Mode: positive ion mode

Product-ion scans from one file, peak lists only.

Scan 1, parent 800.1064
184.074 100
185.077 4
782.570 4

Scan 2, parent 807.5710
184.074 100
185.077 4
782.570 4

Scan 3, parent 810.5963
184.074 100
185.077 4
782.570 4

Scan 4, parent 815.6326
102.128 4
184.074 100
185.077 4
782.570 4

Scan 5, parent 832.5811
184.074 100
185.077 4
782.570 4

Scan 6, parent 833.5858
102.128 4
184.074 100
185.077 4
782.570 4

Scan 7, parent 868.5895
102.128 4
184.074 100
185.077 4
782.570 4

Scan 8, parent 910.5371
102.128 94
185.077 89
621.423 21
665.449 23
707.177 57
709.477 25
753.503 33
758.570 24
760.585 65
782.570 100
786.602 65
808.587 65
810.599 46
903.743 30

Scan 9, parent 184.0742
59.061 100
69.071 74
73.048 83
74.097 14
83.086 76
95.086 50
98.963 11
135.117 5
147.068 4
158.965 38
164.010 27

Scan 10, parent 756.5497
184.074 100
185.077 4

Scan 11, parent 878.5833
59.061 10
69.071 7
73.048 9
102.128 100
157.085 4
158.965 4
371.164 11
401.290 9
490.347 4
578.399 5
608.379 4
685.431 5
713.451 4
841.557 12

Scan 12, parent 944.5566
184.074 100
185.077 4
782.570 4
